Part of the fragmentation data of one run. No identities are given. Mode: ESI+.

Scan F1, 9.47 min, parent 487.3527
-----
1. 89.0619;45
2. 115.0767;34
3. 122.1042;40
4. 131.0875;47
5. 149.1265;67
6. 167.1107;34
7. 172.1131;48
8. 174.0899;38
9. 177.1616;31
10. 178.0739;36
11. 179.0698;45
12. 187.1090;38
13. 195.7982;34
14. 198.1245;36
15. 204.1423;50
16. 229.1258;36
17. 257.1031;43
18. 283.2879;31
19. 309.2272;38
20. 331.1367;36
21. 363.1535;60
22. 386.3084;38
23. 443.2999;36
24. 466.4048;36
25. 484.2918;40
26. 484.4132;100
27. 485.3501;91
28. 485.3947;86
-----

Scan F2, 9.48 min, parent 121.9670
-----
1. 115.9053;8
2. 121.9660;100
-----

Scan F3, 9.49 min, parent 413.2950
-----
1. 119.0831;9
2. 167.1780;7
3. 193.1640;5
4. 231.1714;7
5. 257.1077;30
6. 266.0595;10
7. 271.1207;19
8. 272.1263;14
9. 285.1399;5
10. 301.1838;8
11. 327.3283;8
12. 328.1880;6
13. 342.2131;7
14. 344.2182;6
15. 368.3836;9
16. 369.3913;6
17. 394.4100;7
18. 395.3269;7
19. 396.2254;7
20. 411.1940;6
21. 411.2835;7
22. 411.3469;6
23. 411.4823;12
24. 413.2976;100
-----

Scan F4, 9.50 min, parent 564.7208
-----
1. 81.0279;8
2. 108.0859;7
3. 149.1287;6
4. 155.1882;6
5. 175.1298;11
6. 177.1203;7
7. 206.1406;13
8. 215.1499;7
9. 233.1747;10
10. 281.2969;24
11. 282.2762;38
12. 283.2810;18
13. 299.3033;22
14. 309.3232;15
15. 310.3117;67
16. 311.3072;14
17. 327.3442;8
18. 328.3424;7
19. 331.3951;6
20. 477.7945;7
21. 505.4447;7
22. 543.2717;7
23. 550.5408;7
24. 561.3269;18
25. 562.3308;29
26. 562.4769;8
27. 562.6054;7
28. 564.7163;100
-----

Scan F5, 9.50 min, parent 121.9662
-----
1. 121.9654;100
2. 122.0547;5
-----

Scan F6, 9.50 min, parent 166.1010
-----
1. 83.0617;6
2. 84.0440;4
3. 85.0435;4
4. 95.9149;4
5. 108.0420;3
6. 124.0872;77
7. 125.0728;3
8. 149.0702;2
9. 150.0673;3
10. 166.0981;100
-----

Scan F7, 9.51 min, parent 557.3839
-----
1. 81.0315;34
2. 87.0504;12
3. 99.0782;17
4. 115.0726;9
5. 157.1192;15
6. 175.1279;11
7. 206.1429;16
8. 250.2550;9
9. 252.2735;24
10. 264.2689;45
11. 280.2596;27
12. 282.2803;40
13. 299.3083;9
14. 300.3088;10
15. 311.2840;9
16. 518.4905;30
17. 535.5188;35
18. 536.5037;29
19. 537.5145;11
20. 554.3700;100
21. 554.4247;14
22. 554.4846;15
23. 554.5471;9
24. 554.8677;57
25. 555.3849;31
26. 555.4955;11
27. 555.5290;18
28. 555.8790;15
-----

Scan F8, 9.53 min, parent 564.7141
-----
1. 81.0324;10
2. 99.0796;19
3. 135.1160;6
4. 157.1296;9
5. 175.1336;13
6. 193.1285;5
7. 233.1663;7
8. 235.1575;9
9. 264.1784;6
10. 280.8560;7
11. 281.3018;6
12. 282.2769;54
13. 283.2800;14
14. 299.3108;9
15. 309.3283;10
16. 310.3106;60
17. 311.3083;6
18. 327.3338;7
19. 359.7591;6
20. 481.0751;9
21. 561.3219;16
22. 561.3951;14
23. 561.4341;7
24. 561.4999;7
25. 562.3318;23
26. 562.5061;7
27. 562.8810;8
28. 564.7136;100
-----

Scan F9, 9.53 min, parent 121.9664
-----
1. 80.0503;5
2. 121.9659;100
-----

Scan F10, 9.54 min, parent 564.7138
-----
1. 81.0296;14
2. 99.0736;10
3. 117.0900;16
4. 126.0654;7
5. 157.1174;10
6. 175.1364;27
7. 206.1447;20
8. 248.1629;8
9. 281.2970;19
10. 282.2790;64
11. 283.2860;8
12. 289.2604;8
13. 299.3102;9
14. 309.3282;13
15. 310.3087;28
16. 311.3144;24
17. 327.3367;21
18. 362.7417;9
19. 377.2567;7
20. 515.3228;10
21. 556.9779;10
22. 557.8708;9
23. 561.3172;29
24. 561.4009;16
25. 562.3392;36
26. 562.5271;11
27. 562.9002;9
28. 564.7161;100
-----

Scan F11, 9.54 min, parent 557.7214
-----
1. 87.0434;19
2. 99.0786;20
3. 145.0666;14
4. 147.0049;13
5. 153.0003;16
6. 157.1244;21
7. 171.0110;22
8. 206.1370;29
9. 216.1675;13
10. 233.1720;16
11. 261.1757;21
12. 264.1962;13
13. 264.2636;16
14. 273.1944;13
15. 280.2726;25
16. 282.2741;27
17. 283.2837;14
18. 284.2929;13
19. 429.2799;14
20. 519.5051;16
21. 535.5184;19
22. 536.3599;14
23. 536.5014;17
24. 554.3751;87
25. 554.5349;22
26. 554.8797;100
27. 555.3727;27
28. 555.4682;21
-----

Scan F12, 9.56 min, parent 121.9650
-----
1. 98.9509;4
2. 103.9521;4
3. 121.9664;100
-----

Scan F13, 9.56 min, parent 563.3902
-----
1. 81.0297;7
2. 82.0728;11
3. 97.0973;9
4. 103.0772;10
5. 117.0957;15
6. 118.0889;9
7. 153.0111;7
8. 204.1497;9
9. 255.1507;7
10. 265.2521;9
11. 281.2921;18
12. 282.2758;49
13. 283.2808;12
14. 310.3083;32
15. 311.3269;9
16. 327.3356;28
17. 373.2270;7
18. 487.8190;8
19. 502.6148;11
20. 517.3229;7
21. 545.5286;10
22. 547.5643;9
23. 560.3802;28
24. 560.5144;20
25. 561.3283;100
26. 561.3931;21
27. 561.4706;9
28. 563.3863;33
-----

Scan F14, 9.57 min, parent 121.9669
-----
1. 103.9412;2
2. 121.9655;100
-----

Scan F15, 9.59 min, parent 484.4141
-----
1. 81.0288;12
2. 88.0365;10
3. 171.0130;12
4. 173.0086;13
5. 175.1329;18
6. 177.1176;10
7. 185.1682;9
8. 186.1278;20
9. 198.1824;10
10. 218.1190;18
11. 219.1205;33
12. 221.1427;12
13. 226.2193;22
14. 228.2326;10
15. 243.2560;13
16. 256.2358;13
17. 272.2645;12
18. 283.1696;9
19. 308.2960;11
20. 388.1141;11
21. 467.1902;12
22. 481.2511;16
23. 481.5180;73
24. 482.3998;17
25. 482.4771;14
26. 482.5373;22
27. 482.5756;10
28. 484.4155;100
-----

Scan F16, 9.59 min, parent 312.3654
-----
1. 84.0878;13
2. 113.0628;10
3. 124.0816;13
4. 190.0898;8
5. 205.1581;12
6. 246.2747;13
7. 271.3150;10
8. 295.1699;12
9. 308.1309;8
10. 308.8787;11
11. 310.3147;19
12. 312.3626;100
-----

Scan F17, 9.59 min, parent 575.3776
-----
1. 95.0881;39
2. 106.0721;37
3. 117.0927;35
4. 177.1219;43
5. 183.2009;31
6. 186.1225;28
7. 210.1185;27
8. 255.0042;45
9. 255.9659;31
10. 268.2592;57
11. 282.2758;61
12. 299.3030;27
13. 309.3249;40
14. 310.3125;35
15. 322.2754;29
16. 324.2867;76
17. 341.3178;34
18. 369.0022;27
19. 411.6593;29
20. 455.2599;33
21. 486.3181;36
22. 510.2884;31
23. 561.2650;39
24. 571.4136;31
25. 572.4858;34
26. 573.3690;100
27. 573.4572;31
28. 573.4952;81
-----

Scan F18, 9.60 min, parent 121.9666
-----
1. 98.9497;1
2. 121.9662;100
-----

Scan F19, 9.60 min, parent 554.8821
-----
1. 99.0820;25
2. 101.0971;8
3. 111.1181;11
4. 117.0896;17
5. 121.1034;10
6. 156.1363;9
7. 234.1825;11
8. 235.1724;21
9. 241.8279;9
10. 280.2587;31
11. 281.2928;8
12. 282.2808;28
13. 285.2254;12
14. 298.2830;27
15. 311.3155;14
16. 317.2914;8
17. 336.2889;10
18. 355.0972;10
19. 370.2915;8
20. 430.2887;10
21. 459.4507;9
22. 487.8272;9
23. 535.5190;21
24. 536.5110;10
25. 551.4916;9
26. 551.6502;21
27. 553.3610;40
28. 554.8745;100
-----

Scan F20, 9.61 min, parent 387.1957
-----
1. 102.0554;6
2. 172.0090;4
3. 180.0796;6
4. 207.2042;4
5. 225.1058;5
6. 237.0992;5
7. 290.0841;8
8. 319.9904;6
9. 324.3203;5
10. 325.3303;6
11. 330.3341;5
12. 333.3144;4
13. 339.3442;10
14. 341.1963;15
15. 368.3898;7
16. 385.2146;5
17. 385.2568;48
18. 385.2980;13
19. 385.3737;15
20. 387.1958;100
-----

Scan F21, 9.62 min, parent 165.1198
-----
1. 84.0435;11
2. 124.0872;100
3. 125.0735;5
4. 148.0827;8
-----

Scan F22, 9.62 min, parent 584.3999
-----
1. 89.0745;24
2. 107.9606;22
3. 125.0571;19
4. 157.1209;31
5. 179.0148;19
6. 186.1201;23
7. 204.9686;24
8. 242.1290;24
9. 272.2751;19
10. 280.2267;18
11. 281.2682;28
12. 282.2729;17
13. 285.9455;20
14. 309.2765;22
15. 310.3274;32
16. 313.1964;18
17. 322.7261;20
18. 328.3537;25
19. 559.6481;18
20. 563.5475;47
21. 581.3341;22
22. 581.4332;24
23. 581.5629;45
24. 582.3776;76
25. 582.4521;18
26. 582.5765;28
27. 582.8834;30
28. 584.4043;100
-----

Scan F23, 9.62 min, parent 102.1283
-----
1. 101.0709;32
2. 101.1184;5
3. 102.0804;7
4. 102.1275;100
-----

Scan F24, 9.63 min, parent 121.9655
-----
1. 121.9657;100
2. 122.0697;2
3. 122.0968;6
-----

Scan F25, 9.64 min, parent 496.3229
-----
1. 137.0087;7
2. 144.0788;4
3. 155.0174;3
4. 164.1098;3
5. 171.0120;8
6. 172.0119;3
7. 178.0673;3
8. 195.1413;4
9. 196.1224;4
10. 208.9292;3
11. 212.1426;3
12. 223.9773;3
13. 233.0290;3
14. 233.1908;4
15. 283.1633;4
16. 375.2645;4
17. 387.8192;3
18. 391.2813;3
19. 396.1927;3
20. 402.8820;4
21. 407.3066;3
22. 448.7460;3
23. 475.3996;26
24. 476.3867;4
25. 482.3023;4
26. 493.4411;5
27. 494.4792;3
28. 494.5634;100
-----

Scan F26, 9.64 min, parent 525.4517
-----
1. 81.0290;5
2. 123.1175;6
3. 155.1441;6
4. 200.1646;8
5. 235.1799;5
6. 236.1940;6
7. 243.2487;6
8. 244.1776;12
9. 273.1818;7
10. 297.1969;8
11. 354.3373;7
12. 356.2395;5
13. 403.0476;12
14. 489.1297;8
15. 508.4320;6
16. 508.5047;8
17. 509.4120;10
18. 509.4924;7
19. 522.3040;5
20. 522.4539;5
21. 522.4983;5
22. 522.5969;61
23. 522.9949;5
24. 523.3995;7
25. 523.4481;6
26. 523.5587;5
27. 523.6047;37
28. 525.4514;100
-----

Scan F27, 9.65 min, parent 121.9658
-----
1. 121.0963;4
2. 121.9654;100
3. 122.0568;8
4. 122.0988;4
-----

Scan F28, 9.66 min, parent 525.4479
-----
1. 83.0872;2
2. 84.0456;3
3. 89.0638;3
4. 99.1101;3
5. 109.1042;3
6. 118.0952;3
7. 129.0684;3
8. 163.1475;4
9. 215.1441;5
10. 265.2539;3
11. 271.2612;3
12. 355.2012;3
13. 408.2561;3
14. 443.4109;3
15. 454.9411;3
16. 467.2728;4
17. 469.4356;3
18. 506.4488;3
19. 507.4154;5
20. 508.5027;4
21. 509.4109;10
22. 522.3167;4
23. 522.5955;22
24. 523.3200;4
25. 523.4362;6
26. 523.4966;4
27. 523.6008;15
28. 525.4489;100
-----

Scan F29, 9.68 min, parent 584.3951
-----
1. 76.0792;8
2. 99.0798;12
3. 193.1941;9
4. 206.1364;8
5. 215.1411;8
6. 233.2112;9
7. 282.2789;14
8. 283.2801;10
9. 308.3050;8
10. 310.3140;12
11. 311.1880;8
12. 311.2901;11
13. 313.1941;8
14. 393.9679;8
15. 399.2933;9
16. 507.7885;10
17. 535.5239;10
18. 539.8990;8
19. 564.5559;8
20. 572.8767;9
21. 581.2810;20
22. 581.4237;8
23. 581.4939;8
24. 582.2741;8
25. 582.3781;39
26. 582.4882;16
27. 582.8721;20
28. 584.4004;100
-----

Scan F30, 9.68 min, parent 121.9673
-----
1. 98.9519;2
2. 103.9617;6
3. 107.0578;4
4. 121.9670;100
-----

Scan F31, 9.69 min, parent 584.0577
-----
1. 81.0310;8
2. 99.0824;5
3. 137.1335;7
4. 157.1181;5
5. 177.0976;6
6. 186.1204;5
7. 206.1398;7
8. 215.1604;6
9. 261.1718;5
10. 264.1892;5
11. 281.3043;5
12. 283.2729;6
13. 308.2891;6
14. 309.2077;6
15. 311.2808;7
16. 311.3058;9
17. 387.2265;6
18. 417.2601;6
19. 531.8434;6
20. 535.5222;5
21. 558.6591;6
22. 563.5591;8
23. 564.5361;7
24. 581.2682;7
25. 581.5369;6
26. 582.3752;9
27. 584.0640;100
-----

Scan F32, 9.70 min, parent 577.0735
-----
1. 79.0632;3
2. 109.1026;3
3. 117.0881;5
4. 157.1245;4
5. 158.1315;4
6. 175.1296;9
7. 176.1430;4
8. 207.1329;3
9. 215.1558;4
10. 233.1908;4
11. 235.1556;7
12. 244.1659;5
13. 282.2827;13
14. 310.3106;6
15. 312.3427;4
16. 313.1976;5
17. 322.2240;4
18. 324.2867;10
19. 337.2904;3
20. 351.7489;4
21. 371.7365;4
22. 518.8507;3
23. 561.5507;5
24. 574.3866;12
25. 574.9001;10
26. 575.3041;4
27. 575.4121;100
28. 575.5132;22
-----

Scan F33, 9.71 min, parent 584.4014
-----
1. 114.0610;4
2. 157.1217;13
3. 264.1740;4
4. 273.1884;4
5. 283.2647;6
6. 295.1894;4
7. 302.2490;4
8. 306.1270;4
9. 307.3141;5
10. 309.3082;7
11. 310.3100;5
12. 418.2438;6
13. 429.2485;4
14. 447.2930;4
15. 506.9564;5
16. 531.4813;5
17. 544.3548;4
18. 558.0273;4
19. 564.5625;4
20. 581.2865;6
21. 581.4879;7
22. 581.5493;4
23. 582.3795;17
24. 582.4824;4
25. 582.8817;13
26. 584.3995;100
-----

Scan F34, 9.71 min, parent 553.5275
-----
1. 85.1032;36
2. 133.0620;16
3. 157.1224;38
4. 186.1274;15
5. 215.1420;41
6. 226.2036;18
7. 237.2139;14
8. 271.2708;23
9. 274.1975;19
10. 280.2649;46
11. 281.3079;16
12. 282.2768;86
13. 283.2681;16
14. 297.2577;16
15. 297.2840;19
16. 298.2751;66
17. 299.2759;53
18. 299.3069;26
19. 311.2978;21
20. 324.0909;16
21. 509.5113;32
22. 510.5149;37
23. 523.4567;15
24. 550.5136;15
25. 550.6352;29
26. 551.3578;37
27. 551.5213;34
28. 553.5298;100
-----

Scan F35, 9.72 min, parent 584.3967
-----
1. 78.0275;6
2. 81.0314;11
3. 99.0787;8
4. 133.0863;7
5. 177.1177;4
6. 206.1397;7
7. 289.9524;7
8. 300.3244;5
9. 306.2784;5
10. 310.3083;13
11. 311.2904;5
12. 311.3141;5
13. 319.8791;4
14. 371.2509;6
15. 474.3181;8
16. 497.1849;4
17. 563.5420;6
18. 565.3373;4
19. 569.3489;4
20. 581.3637;7
21. 581.4373;6
22. 581.5397;8
23. 582.3159;5
24. 582.3761;11
25. 582.8747;9
26. 584.3989;100
-----

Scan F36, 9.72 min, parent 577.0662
-----
1. 99.0826;10
2. 108.0863;4
3. 157.1221;6
4. 206.1413;8
5. 207.1396;5
6. 215.1514;4
7. 225.0767;4
8. 255.2135;4
9. 260.8936;4
10. 264.1788;3
11. 271.0010;4
12. 278.2326;4
13. 281.2570;4
14. 293.2182;6
15. 310.3072;8
16. 322.2136;4
17. 338.3875;4
18. 351.7428;4
19. 561.5262;4
20. 563.3940;4
21. 566.3757;5
22. 573.4172;5
23. 574.3602;4
24. 574.3959;8
25. 574.5074;5
26. 574.8832;17
27. 575.4126;100
28. 575.5096;26
-----

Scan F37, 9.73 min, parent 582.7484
-----
1. 99.0790;43
2. 157.1189;37
3. 177.1184;53
4. 206.1388;36
5. 225.2279;33
6. 235.1624;83
7. 244.1709;85
8. 264.1777;40
9. 282.2769;61
10. 283.2777;31
11. 296.2598;42
12. 300.2185;32
13. 303.2447;38
14. 308.2558;36
15. 310.3091;58
16. 311.2972;81
17. 323.3119;32
18. 474.3011;47
19. 487.3306;39
20. 526.5153;40
21. 530.3669;37
22. 561.5372;100
23. 562.5433;37
24. 579.1920;31
25. 579.5464;70
26. 580.5491;48
27. 580.8977;32
-----

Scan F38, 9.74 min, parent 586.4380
-----
1. 214.9743;3
2. 250.0645;6
3. 302.2515;5
4. 306.1238;6
5. 310.3143;5
6. 311.3011;6
7. 362.1849;3
8. 418.2443;4
9. 418.2731;3
10. 474.3131;9
11. 475.3218;5
12. 510.5104;3
13. 528.6824;3
14. 530.3804;14
15. 531.3779;6
16. 554.3885;3
17. 562.8825;3
18. 583.3974;24
19. 583.5752;4
20. 583.8951;40
21. 584.0123;8
22. 584.0630;88
23. 584.3954;100
24. 584.4970;4
25. 584.5652;5
26. 584.7350;34
27. 584.9037;13
28. 586.4371;15
-----

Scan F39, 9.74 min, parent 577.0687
-----
1. 81.0332;10
2. 107.0832;4
3. 149.9917;4
4. 157.1282;7
5. 177.1204;13
6. 186.1243;10
7. 206.1344;6
8. 215.1622;4
9. 235.1630;13
10. 241.8282;4
11. 264.1889;10
12. 299.8831;7
13. 306.2781;5
14. 310.3098;9
15. 322.6888;4
16. 324.2927;5
17. 333.2302;6
18. 371.2447;6
19. 511.2905;4
20. 516.3384;4
21. 516.8443;5
22. 545.3841;5
23. 574.3777;21
24. 574.7029;4
25. 574.9022;16
26. 575.2621;5
27. 575.4147;100
28. 575.5165;17
-----

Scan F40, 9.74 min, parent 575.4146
-----
1. 81.0314;9
2. 99.0808;4
3. 115.0752;3
4. 117.0905;4
5. 167.0622;4
6. 177.1049;5
7. 184.1809;4
8. 206.1384;11
9. 215.1679;4
10. 233.1749;5
11. 235.1641;10
12. 242.2029;4
13. 244.1683;4
14. 246.2158;7
15. 255.8935;3
16. 261.2191;7
17. 264.1823;7
18. 282.2810;4
19. 293.2025;6
20. 305.3210;7
21. 353.2283;5
22. 408.3271;4
23. 411.1878;5
24. 544.3577;4
25. 573.3196;4
26. 573.3727;20
27. 573.4766;7
28. 575.4104;100
-----

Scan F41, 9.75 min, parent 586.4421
-----
1. 175.1308;6
2. 215.1366;6
3. 250.0651;5
4. 302.2467;5
5. 310.3068;8
6. 311.2816;6
7. 317.2035;4
8. 362.1852;8
9. 363.1866;8
10. 418.2513;17
11. 419.2577;4
12. 474.3133;32
13. 475.3191;8
14. 496.4422;5
15. 530.3382;6
16. 530.3744;22
17. 531.5150;7
18. 558.0151;5
19. 577.4041;4
20. 583.3928;58
21. 583.7860;4
22. 583.8979;36
23. 584.0635;100
24. 584.2709;7
25. 584.3948;84
26. 584.5552;5
27. 584.7297;57
28. 586.4383;35
-----

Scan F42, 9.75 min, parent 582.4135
-----
1. 75.0484;27
2. 81.0285;30
3. 117.0919;52
4. 175.1416;27
5. 235.1638;32
6. 247.1593;27
7. 272.1433;27
8. 282.2826;60
9. 293.1992;26
10. 297.2855;28
11. 299.3085;32
12. 310.3153;65
13. 323.2247;30
14. 331.2315;26
15. 362.1945;63
16. 474.3139;100
17. 530.3698;26
18. 563.5474;64
19. 570.7234;30
20. 579.3844;31
21. 579.5563;72
22. 580.4034;34
23. 580.5399;27
-----

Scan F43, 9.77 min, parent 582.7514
-----
1. 81.0297;71
2. 115.0797;32
3. 117.0902;40
4. 157.1207;52
5. 175.1317;46
6. 264.1857;32
7. 265.2144;31
8. 278.2568;38
9. 280.2619;40
10. 280.8572;32
11. 282.2777;100
12. 306.1264;35
13. 310.3072;30
14. 403.2240;30
15. 430.2804;32
16. 474.3136;38
17. 504.5231;35
18. 557.9916;33
19. 562.4442;53
20. 563.5610;41
21. 565.4205;32
22. 579.5494;47
23. 580.5399;85
-----

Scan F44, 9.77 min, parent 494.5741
-----
1. 95.0830;47
2. 137.0068;51
3. 137.1325;38
4. 189.1304;60
5. 194.1862;38
6. 212.2087;51
7. 215.0899;45
8. 233.8157;45
9. 242.2789;62
10. 270.3120;62
11. 296.1563;56
12. 303.1380;45
13. 310.7896;47
14. 327.0025;60
15. 337.2438;56
16. 406.3969;58
17. 435.3727;42
18. 475.4103;45
19. 476.4468;45
20. 476.7526;45
21. 477.4224;71
22. 478.4876;58
23. 479.4250;53
24. 481.3089;42
25. 491.4641;64
26. 492.3248;45
27. 492.4451;38
28. 492.5268;100
-----

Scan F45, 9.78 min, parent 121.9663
-----
1. 121.7973;2
2. 121.9663;100
-----

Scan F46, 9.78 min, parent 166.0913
-----
1. 83.0601;7
2. 84.0443;5
3. 97.0794;9
4. 123.8916;4
5. 123.9865;4
6. 124.0865;100
7. 125.0725;10
8. 125.0944;10
9. 125.8315;5
10. 139.0415;5
11. 148.0923;4
-----

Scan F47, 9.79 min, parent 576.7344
-----
1. 83.0888;27
2. 99.0800;42
3. 141.0917;31
4. 175.1313;53
5. 177.1175;41
6. 195.1523;27
7. 206.1375;48
8. 207.1447;25
9. 235.1626;31
10. 237.2140;26
11. 240.9913;27
12. 242.1682;28
13. 282.2810;74
14. 306.2732;24
15. 309.2329;25
16. 322.2379;28
17. 371.2461;31
18. 511.2903;28
19. 573.3699;29
20. 574.0583;27
21. 574.3967;100
22. 574.4687;33
23. 574.9056;58
-----

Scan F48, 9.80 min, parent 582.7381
-----
1. 87.0457;32
2. 95.0853;43
3. 115.0764;38
4. 158.1245;35
5. 199.1326;30
6. 206.1360;46
7. 215.8288;31
8. 233.1752;54
9. 243.1567;48
10. 282.2823;100
11. 296.2946;44
12. 310.3052;45
13. 329.3467;38
14. 360.2102;31
15. 563.5571;62
16. 579.5347;36
17. 580.3896;29
18. 580.5564;51
19. 580.5912;35
20. 580.9103;36
-----

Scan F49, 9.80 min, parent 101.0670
-----
1. 100.0765;10
2. 101.0312;4
3. 101.0707;100
-----

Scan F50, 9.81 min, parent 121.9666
-----
1. 95.0625;3
2. 103.9504;2
3. 121.9661;100
-----

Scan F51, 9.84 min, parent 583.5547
-----
1. 103.0406;20
2. 206.1447;22
3. 241.8303;29
4. 280.2547;22
5. 282.2791;100
6. 283.2731;24
7. 299.3087;72
8. 300.9814;21
9. 308.2943;44
10. 312.2897;24
11. 378.9766;26
12. 390.1543;21
13. 419.2596;21
14. 511.9052;32
15. 559.3801;25
16. 563.5486;83
17. 564.5588;36
18. 565.5674;20
19. 579.2858;22
20. 580.4805;25
21. 581.3113;34
22. 581.4690;89
23. 581.5165;25
-----

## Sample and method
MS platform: maXis
Study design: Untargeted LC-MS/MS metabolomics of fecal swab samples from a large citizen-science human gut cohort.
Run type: blank
Dataset: AmericanGut3K dataset
